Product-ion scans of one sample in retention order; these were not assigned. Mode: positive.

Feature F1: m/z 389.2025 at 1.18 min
100.036[14]
112.025[12]
127.036[14]
132.103[28]
140.077[16]
143.119[16]
147.079[11]
158.096[12]
159.083[12]
161.100[12]
164.104[15]
168.101[16]
169.095[15]
185.092[13]
212.122[17]
213.136[12]
217.136[12]
230.138[100]
231.138[17]
248.148[23]
258.083[14]
278.139[12]
285.098[12]
300.894[12]
307.164[46]
313.205[16]
354.885[17]
355.182[40]

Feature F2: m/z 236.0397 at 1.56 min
84.078[9]
107.048[12]
111.042[10]
116.048[12]
134.060[15]
135.062[11]
136.076[9]
144.043[26]
145.048[16]
146.058[12]
153.061[9]
155.072[9]
161.043[12]
162.055[100]
163.062[17]
168.980[10]
172.006[8]
174.040[9]
184.006[26]
184.969[13]
190.049[11]
200.004[15]
202.018[25]
203.019[10]
206.012[16]
220.026[28]
220.061[9]
224.026[14]

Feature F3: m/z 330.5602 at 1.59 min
116.049[3]
134.061[4]
144.045[13]
162.055[100]
163.059[11]
174.024[4]
184.005[4]
187.146[5]
190.050[5]
192.034[5]
200.004[5]
202.018[14]
206.012[6]
208.060[8]
218.013[6]
220.028[11]
224.022[6]
236.023[9]
238.039[16]
246.009[24]
254.034[5]
256.050[10]
264.019[28]
282.028[33]
283.033[5]
300.039[4]

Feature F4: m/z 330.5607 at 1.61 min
134.061[6]
144.044[16]
162.056[100]
163.060[12]
174.022[6]
184.009[5]
190.014[4]
190.050[4]
192.034[6]
200.002[3]
202.017[17]
206.012[12]
208.064[5]
210.046[5]
215.995[4]
218.012[8]
220.028[13]
221.033[4]
224.023[8]
228.056[3]
236.024[3]
238.039[14]
246.007[23]
254.033[8]
256.050[11]
264.018[27]
265.023[6]
282.030[33]

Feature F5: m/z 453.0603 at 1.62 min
120.081[8]
150.098[9]
162.054[39]
191.114[7]
202.020[18]
206.009[9]
208.061[10]
210.042[7]
218.013[8]
220.027[9]
230.041[12]
232.110[8]
236.023[9]
238.041[17]
244.081[18]
245.185[15]
246.008[46]
254.040[11]
255.020[8]
256.052[10]
261.157[7]
264.018[69]
265.021[8]
273.023[31]
282.028[100]
283.029[12]
300.042[10]
453.060[10]

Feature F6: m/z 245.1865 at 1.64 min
86.097[6]
116.049[16]
134.059[17]
144.046[20]
145.046[3]
146.060[4]
162.055[100]
163.058[13]
172.006[5]
174.023[15]
178.988[4]
184.007[9]
190.018[6]
192.036[5]
200.004[9]
202.017[25]
203.020[4]
206.011[20]
208.026[7]
210.044[8]
211.046[3]
218.014[7]
220.028[19]
224.023[10]
228.054[5]
236.024[8]
238.040[14]
242.030[4]

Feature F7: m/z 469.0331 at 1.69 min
54.045[17]
111.071[19]
162.056[43]
176.057[20]
187.071[23]
188.071[37]
205.098[19]
209.064[18]
221.104[26]
230.043[19]
231.937[17]
231.969[21]
237.975[39]
239.115[24]
244.174[17]
262.015[100]
264.017[35]
279.132[17]
282.031[46]
353.056[26]
371.077[19]
381.049[32]
397.048[74]
398.056[22]
399.061[24]
421.034[17]
423.026[49]
469.027[21]

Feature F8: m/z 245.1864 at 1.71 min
86.096[30]
91.055[5]
103.057[5]
116.050[15]
130.068[4]
134.059[17]
144.044[27]
146.061[5]
147.094[4]
148.038[4]
156.077[5]
162.054[100]
163.059[5]
172.005[5]
172.052[4]
174.023[8]
184.004[8]
190.017[4]
192.032[11]
200.000[8]
202.017[11]
206.013[11]
208.027[5]
218.014[10]
220.027[17]
224.025[10]
236.022[8]
238.038[11]

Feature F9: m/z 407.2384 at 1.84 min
94.132[14]
120.083[13]
121.097[13]
124.075[13]
126.056[21]
146.061[19]
152.054[13]
162.055[19]
164.106[38]
168.105[13]
172.076[14]
196.135[32]
203.079[19]
209.059[22]
212.127[33]
213.064[18]
214.148[19]
227.084[20]
227.133[14]
228.984[14]
230.138[100]
276.150[13]
323.198[64]
325.204[19]
341.233[19]
341.411[14]
371.212[15]
372.223[15]

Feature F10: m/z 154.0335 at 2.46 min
53.996[10]
84.036[7]
89.040[11]
90.042[6]
91.052[9]
92.059[10]
98.939[8]
101.037[16]
102.038[13]
111.017[6]
113.867[8]
113.960[6]
117.056[43]
123.057[7]
128.049[100]
128.089[8]
129.030[10]
129.055[17]
130.062[21]
131.071[7]
140.027[4]
145.054[7]
145.929[10]
146.058[44]
147.068[11]
151.092[8]

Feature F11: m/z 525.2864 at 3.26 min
84.045[4]
84.081[4]
86.097[8]
110.072[4]
116.071[7]
120.080[7]
129.102[4]
130.083[4]
136.076[8]
137.080[4]
141.107[3]
147.112[3]
156.082[6]
159.094[3]
161.112[4]
173.127[4]
187.110[3]
195.114[4]
201.123[3]
209.091[4]
213.124[11]
233.075[4]
237.125[5]
278.154[4]
368.065[4]
454.197[3]
523.696[4]
525.287[100]

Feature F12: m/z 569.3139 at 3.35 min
116.069[6]
129.101[3]
130.047[3]
136.036[4]
136.077[4]
147.043[8]
150.091[3]
159.091[4]
164.105[4]
201.125[4]
206.115[4]
211.117[4]
213.091[5]
215.140[6]
219.111[4]
220.110[3]
243.146[4]
244.099[4]
273.127[7]
275.176[4]
295.106[99]
296.109[15]
297.113[5]
297.167[7]
370.206[5]
377.125[3]
567.318[4]
569.315[100]

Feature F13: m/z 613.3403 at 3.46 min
84.082[15]
98.095[16]
102.053[15]
104.053[17]
116.071[27]
120.080[20]
129.063[15]
130.064[13]
136.075[19]
155.052[13]
194.089[13]
201.086[12]
204.086[14]
206.102[36]
207.113[13]
215.098[12]
215.140[13]
222.129[16]
233.116[14]
263.140[16]
264.145[16]
307.149[14]
324.199[13]
326.167[13]
327.133[13]
401.171[13]
611.299[16]
613.340[100]

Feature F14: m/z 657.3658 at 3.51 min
116.072[3]
120.081[3]
129.104[3]
138.070[3]
175.119[3]
183.109[3]
184.119[4]
187.109[2]
202.084[3]
206.121[2]
207.117[3]
213.085[3]
215.138[4]
224.094[2]
229.155[4]
231.119[2]
244.089[3]
245.094[3]
340.253[2]
343.173[2]
372.161[2]
384.171[2]
393.301[3]
396.176[2]
401.184[3]
427.190[3]
551.283[3]
657.367[100]

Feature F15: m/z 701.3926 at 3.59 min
86.094[6]
102.055[6]
108.079[7]
116.069[8]
129.101[6]
136.075[6]
155.082[7]
155.122[8]
157.101[8]
159.089[11]
170.058[5]
184.078[6]
201.096[5]
215.138[6]
230.114[5]
243.098[5]
263.137[7]
275.139[6]
276.169[7]
326.174[6]
328.109[6]
339.156[6]
411.145[6]
474.235[6]
481.212[6]
508.155[8]
599.245[6]
701.390[100]

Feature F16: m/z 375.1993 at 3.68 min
105.068[10]
109.068[7]
116.069[15]
120.080[15]
130.063[8]
130.085[8]
136.082[9]
144.078[9]
153.048[7]
161.070[8]
167.120[9]
170.060[12]
170.125[8]
175.096[8]
181.133[13]
200.123[8]
210.128[22]
211.130[9]
213.125[13]
235.084[7]
240.101[15]
268.098[15]
270.103[8]
273.163[15]
274.158[10]
303.176[100]
304.179[26]
375.199[62]

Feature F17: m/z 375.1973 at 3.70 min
93.066[15]
107.083[15]
110.069[13]
114.058[12]
116.069[31]
120.082[12]
130.088[17]
144.084[19]
145.081[15]
147.082[14]
157.063[14]
170.058[21]
177.125[14]
181.134[12]
201.088[15]
205.128[13]
210.128[50]
211.132[18]
212.171[12]
240.097[15]
241.114[14]
273.159[41]
303.178[100]
304.184[16]
317.103[18]
358.291[13]
373.217[18]
375.200[81]

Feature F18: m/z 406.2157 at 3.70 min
84.078[34]
116.071[59]
130.052[33]
136.079[34]
145.062[42]
169.074[35]
171.081[33]
173.133[39]
181.098[54]
190.082[34]
191.065[51]
191.144[54]
196.113[32]
207.117[35]
212.108[33]
220.035[42]
221.128[44]
222.080[49]
233.104[32]
241.109[44]
242.094[37]
243.054[33]
368.126[34]
369.065[50]
387.079[35]
388.071[36]
404.243[45]
406.214[100]

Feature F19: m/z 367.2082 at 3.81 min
91.054[29]
110.070[23]
116.069[21]
117.067[19]
120.078[20]
138.073[16]
144.065[19]
146.057[18]
148.039[17]
152.054[19]
157.101[22]
158.046[19]
162.053[22]
163.088[21]
164.083[22]
169.097[18]
183.089[30]
184.105[33]
195.111[38]
207.111[21]
211.121[32]
248.069[18]
277.097[18]
314.770[17]
365.195[18]
365.241[22]
365.286[17]
367.203[100]

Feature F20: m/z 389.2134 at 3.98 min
84.083[4]
104.070[4]
110.072[8]
120.082[22]
128.062[4]
150.094[5]
152.071[4]
173.122[4]
241.159[4]
253.082[6]
259.166[6]
266.061[5]
266.100[4]
269.098[4]
271.091[5]
272.153[4]
279.067[6]
282.917[4]
283.171[4]
317.194[100]
318.196[8]
319.058[4]
323.096[4]
341.154[4]
351.089[8]
352.088[4]
358.253[4]
389.216[57]

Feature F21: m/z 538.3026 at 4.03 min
163.087[37]
164.089[4]
181.098[32]
182.101[5]
248.177[100]
249.179[18]
276.171[24]
277.174[5]
412.319[3]
519.413[9]
536.442[20]

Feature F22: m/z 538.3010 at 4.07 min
84.083[6]
86.096[5]
116.070[5]
120.080[5]
148.004[7]
150.053[5]
159.089[5]
163.087[37]
166.091[5]
170.058[5]
180.098[5]
181.099[21]
182.098[12]
183.112[6]
211.143[4]
229.157[5]
248.176[100]
249.178[20]
276.171[34]
277.174[5]
283.165[5]
394.312[5]
413.335[5]
423.234[6]
448.346[5]
518.435[7]
519.418[7]
536.442[66]

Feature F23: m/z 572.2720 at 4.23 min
116.068[14]
120.079[26]
126.054[14]
129.099[14]
144.079[20]
154.050[13]
169.131[21]
213.125[12]
226.122[13]
233.110[12]
238.121[15]
239.136[12]
239.168[13]
265.157[12]
267.170[13]
283.163[19]
284.168[13]
285.178[17]
293.149[12]
312.178[13]
315.150[13]
316.165[14]
323.087[12]
363.124[15]
382.156[12]
396.223[14]
569.322[12]
572.272[100]

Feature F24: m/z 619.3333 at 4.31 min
86.095[17]
116.072[28]
120.080[33]
129.100[52]
180.100[17]
229.157[26]
233.167[25]
250.106[100]
251.111[36]
259.110[19]
261.158[30]
263.138[16]
277.118[55]
278.118[16]
313.174[19]
331.954[38]
351.952[17]
363.191[27]
364.194[16]
390.201[20]
391.184[30]
393.969[22]
457.985[23]
475.989[32]
477.991[36]
540.003[84]
558.020[40]
619.333[21]

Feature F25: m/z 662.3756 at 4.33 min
100.075[14]
116.069[16]
120.080[21]
129.104[23]
130.054[12]
130.087[11]
147.085[11]
171.078[11]
177.054[14]
201.123[11]
209.082[15]
213.124[11]
213.159[12]
215.136[16]
217.133[11]
227.109[10]
228.137[12]
233.132[11]
241.154[21]
244.127[16]
259.165[100]
260.170[19]
263.139[21]
294.096[12]
352.163[11]
372.252[29]
400.242[30]
434.211[11]

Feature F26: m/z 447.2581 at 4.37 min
97.024[4]
119.085[4]
120.082[8]
123.115[5]
135.089[5]
136.061[5]
137.043[5]
145.100[5]
147.042[5]
151.108[5]
164.076[5]
181.062[5]
181.129[5]
257.125[5]
259.141[6]
279.235[6]
293.208[8]
297.133[5]
317.192[5]
329.170[5]
351.186[5]
375.236[100]
375.283[8]
376.237[24]
377.241[9]
410.285[5]
445.259[5]
447.256[75]

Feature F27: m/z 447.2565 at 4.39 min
116.069[6]
120.081[7]
135.115[7]
136.063[13]
137.044[7]
138.028[5]
151.119[5]
168.032[5]
177.122[6]
186.090[9]
214.115[5]
223.145[7]
229.122[5]
255.065[6]
270.114[6]
293.207[6]
305.120[8]
325.042[5]
338.779[8]
341.066[6]
351.183[9]
367.227[5]
369.153[5]
375.236[100]
376.238[14]
377.234[6]
445.284[6]
447.256[57]

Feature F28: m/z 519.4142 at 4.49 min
110.074[5]
112.075[5]
112.111[5]
115.051[3]
116.071[5]
129.102[3]
130.087[3]
144.094[4]
147.114[6]
199.149[3]
210.139[3]
310.259[4]
319.238[4]
337.255[4]
342.074[4]
394.307[4]
412.323[4]
430.329[9]
448.339[7]
483.399[5]
484.394[3]
501.409[8]
502.410[4]
503.405[3]
516.283[3]
517.300[3]
517.400[3]
519.415[100]

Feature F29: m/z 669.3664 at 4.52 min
233.133[13]
278.192[100]
279.195[23]

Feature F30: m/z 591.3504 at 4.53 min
105.070[3]
117.070[4]
191.086[4]
233.133[18]
234.137[4]
278.192[100]
279.195[20]

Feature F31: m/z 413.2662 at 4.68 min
82.065[24]
84.080[19]
91.055[19]
96.087[18]
105.068[21]
126.089[24]
132.009[30]
133.107[18]
147.116[23]
163.110[19]
174.131[21]
175.072[18]
183.090[19]
183.113[18]
198.799[18]
218.133[21]
229.121[22]
233.134[22]
251.094[18]
256.138[21]
278.194[21]
292.140[18]
298.096[18]
327.114[18]
371.210[38]
392.840[19]
411.292[18]
413.265[100]

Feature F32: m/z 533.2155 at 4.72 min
116.068[8]
120.079[5]
142.938[100]
144.931[5]
160.948[6]
209.133[5]
226.122[4]
227.142[5]
235.145[5]
237.126[5]
238.142[5]
253.198[5]
263.140[5]
278.188[5]
301.112[4]
347.151[5]
355.260[10]
356.266[6]
397.302[8]
398.311[6]
413.267[12]
415.319[5]
435.250[5]
483.257[6]
484.286[6]
531.191[5]
531.343[9]
533.220[17]

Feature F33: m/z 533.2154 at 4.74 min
86.099[8]
116.069[15]
119.089[8]
120.083[10]
124.029[8]
142.939[100]
144.935[10]
146.064[8]
179.088[8]
188.144[10]
199.145[9]
247.165[13]
276.108[8]
319.166[11]
328.143[9]
334.017[8]
355.257[11]
368.212[15]
387.182[10]
397.305[9]
413.270[22]
417.240[8]
424.192[10]
443.290[10]
476.323[9]
483.258[9]
531.324[20]
533.216[21]

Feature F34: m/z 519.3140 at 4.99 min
197.126[2]
447.293[74]
448.297[18]
449.294[5]
517.349[2]
519.314[100]

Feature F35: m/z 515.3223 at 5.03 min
112.111[8]
113.113[4]
116.071[7]
131.070[4]
146.097[6]
166.086[3]
259.182[37]
260.182[8]
286.157[4]
287.176[5]
288.179[3]
369.260[4]
403.251[3]
414.268[3]
447.292[100]
512.272[4]
513.284[4]

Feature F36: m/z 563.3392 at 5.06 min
80.888[5]
116.069[6]
120.079[5]
124.114[5]
127.054[5]
145.059[5]
164.075[5]
168.001[5]
177.122[6]
205.099[5]
271.179[6]
272.178[9]
319.185[5]
325.106[6]
365.122[5]
367.147[5]
403.698[5]
405.721[5]
431.281[5]
433.280[6]
437.152[6]
442.288[5]
465.247[5]
491.317[36]
492.322[25]
560.367[7]
561.326[5]
563.337[100]

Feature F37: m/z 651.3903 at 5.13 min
84.082[10]
110.072[15]
116.072[11]
134.111[8]
155.091[8]
181.130[8]
187.066[9]
208.159[9]
233.167[11]
253.171[8]
277.193[8]
335.148[8]
337.238[8]
356.074[8]
359.172[8]
370.977[10]
410.037[8]
425.301[8]
456.112[8]
485.583[8]
485.710[9]
543.849[9]
579.372[19]
579.434[10]
580.373[11]
648.341[14]
649.369[8]
651.390[100]

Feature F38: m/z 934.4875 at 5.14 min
116.069[28]
120.081[35]
173.129[12]
186.125[12]
223.145[12]
225.157[11]
227.122[11]
244.148[12]
251.138[13]
253.156[42]
259.142[15]
263.138[100]
264.139[19]
269.156[12]
364.222[14]
392.215[15]
400.220[16]
402.202[12]
511.294[14]
512.301[15]
515.286[23]
539.286[24]
626.354[13]
654.347[13]
704.367[14]
801.414[13]
819.422[18]
916.488[11]

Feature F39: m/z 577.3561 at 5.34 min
142.939[2]
289.190[3]
447.291[2]
505.336[41]
505.421[1]
506.336[13]
507.343[2]
577.356[100]

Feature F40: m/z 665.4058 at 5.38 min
84.041[8]
96.081[6]
100.073[5]
109.057[5]
120.078[9]
128.055[5]
129.102[8]
129.130[6]
130.107[6]
136.076[9]
163.150[7]
182.018[6]
196.040[7]
216.136[8]
218.158[6]
268.152[7]
271.109[6]
306.213[6]
372.238[6]
456.265[6]
469.803[5]
471.279[8]
484.984[6]
516.741[6]
567.215[7]
593.385[17]
594.392[14]
665.406[100]

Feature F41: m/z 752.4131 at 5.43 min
86.095[33]
101.070[30]
129.102[54]
159.090[42]
161.089[37]
187.147[39]
189.085[33]
200.104[49]
201.121[88]
213.066[43]
226.086[34]
227.065[33]
228.172[30]
231.079[100]
244.093[31]
248.104[50]
284.162[28]
286.137[45]
298.103[39]
315.125[31]
331.139[30]
341.125[31]
359.141[41]
376.247[30]
456.149[46]
457.157[34]
474.162[60]
474.208[32]

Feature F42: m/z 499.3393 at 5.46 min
81.076[13]
109.042[11]
116.072[19]
120.079[14]
121.069[12]
129.067[12]
151.114[16]
163.151[12]
180.095[12]
209.116[18]
216.136[12]
221.113[13]
222.086[11]
256.879[11]
267.102[12]
277.219[13]
313.217[12]
327.139[12]
333.149[18]
355.156[11]
366.864[12]
386.854[13]
395.836[12]
409.466[12]
413.349[12]
468.417[12]
497.328[17]
499.339[100]

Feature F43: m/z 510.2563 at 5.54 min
79.055[8]
81.075[10]
97.103[8]
154.083[8]
196.092[8]
251.139[14]
254.117[12]
280.125[8]
294.162[8]
299.136[11]
300.118[42]
301.122[15]
303.199[12]
357.185[9]
359.660[8]
365.199[8]
367.198[20]
368.201[9]
413.202[48]
413.266[8]
414.211[17]
415.197[8]
431.244[8]
442.836[11]
467.261[11]
483.273[8]
496.464[9]
510.257[100]

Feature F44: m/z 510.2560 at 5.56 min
86.099[9]
95.088[8]
106.888[10]
111.080[9]
116.073[8]
131.085[8]
138.060[15]
151.114[10]
193.161[8]
254.113[23]
281.127[10]
282.107[13]
300.118[19]
301.118[9]
332.221[8]
367.867[9]
377.188[8]
387.808[8]
399.214[9]
405.373[8]
413.199[29]
414.203[21]
430.234[9]
431.251[11]
445.375[11]
450.264[8]
467.269[14]
510.257[100]

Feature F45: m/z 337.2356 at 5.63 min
79.051[7]
81.070[12]
86.970[7]
96.091[7]
100.075[7]
123.039[7]
140.961[7]
145.107[7]
155.057[6]
161.133[12]
177.079[6]
183.076[9]
195.069[6]
210.126[6]
223.095[7]
231.087[7]
249.277[7]
250.968[7]
276.911[7]
277.149[7]
307.174[6]
314.203[6]
314.858[10]
321.211[8]
321.243[6]
335.186[11]
335.218[10]
337.234[100]

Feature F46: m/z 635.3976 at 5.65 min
108.019[1]
113.107[1]
129.103[1]
187.092[1]
187.114[1]
290.172[1]
299.174[1]
353.203[2]
371.209[1]
371.241[1]
374.016[1]
431.239[1]
443.261[1]
443.937[1]
449.192[1]
455.912[1]
469.260[1]
505.334[1]
527.073[1]
529.604[1]
537.636[1]
551.252[1]
563.377[27]
564.379[9]
565.384[2]
566.391[1]
633.310[1]
635.397[100]

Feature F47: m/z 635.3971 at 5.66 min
86.113[1]
131.067[1]
245.062[1]
307.073[1]
337.232[1]
371.205[1]
501.295[2]
505.332[1]
563.377[38]
564.378[9]
565.381[2]
635.397[100]

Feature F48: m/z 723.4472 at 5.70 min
84.078[10]
87.061[11]
89.038[10]
105.052[11]
110.072[15]
153.098[9]
170.058[11]
275.081[10]
277.152[13]
287.178[9]
337.116[10]
337.239[37]
349.674[10]
351.170[13]
355.268[10]
364.219[18]
413.269[13]
428.702[10]
456.131[9]
487.333[10]
541.659[13]
549.265[17]
591.585[10]
627.403[11]
651.419[20]
673.354[14]
680.357[12]
723.450[100]

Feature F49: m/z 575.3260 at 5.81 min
86.098[4]
104.056[4]
116.069[12]
124.110[10]
127.090[4]
135.115[6]
158.095[8]
172.116[8]
173.116[4]
206.102[9]
229.156[10]
230.158[5]
271.180[100]
272.185[29]
283.188[4]
299.176[62]
300.176[14]
319.186[17]
320.189[5]
321.189[4]
329.390[4]
347.179[7]
347.228[4]
412.261[9]
413.260[6]
414.271[4]
461.801[4]
502.332[4]

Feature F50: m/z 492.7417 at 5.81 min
116.070[100]
117.074[23]
243.150[25]
255.120[28]
264.131[25]
272.117[24]
277.136[26]
303.115[28]
313.196[25]
327.665[24]
328.180[30]
328.663[29]
331.213[23]
333.178[25]
335.190[23]
336.171[24]
342.659[28]
343.155[63]
344.128[24]
353.192[23]
356.162[61]
365.171[24]
367.211[26]
383.197[27]
399.199[59]
414.171[24]
430.198[46]
470.723[49]

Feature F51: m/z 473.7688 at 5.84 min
86.095[9]
91.053[7]
114.088[5]
116.070[64]
120.082[16]
141.136[7]
145.102[10]
169.133[10]
171.122[6]
175.095[12]
202.086[6]
243.150[14]
244.152[7]
259.179[15]
260.180[8]
263.140[11]
269.165[7]
271.143[13]
287.175[100]
288.181[17]
297.158[18]
298.166[5]
299.139[9]
315.171[45]
343.173[6]
384.233[9]
428.254[7]
462.242[13]

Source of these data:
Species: Mus musculus
Acquired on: maXis
Run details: method: C18 reverse phase, positive ESI LC-MS/MS; treatment stage: Treatment; treatment: HMO in drinking water; time: day of treatment: d2; material: feces
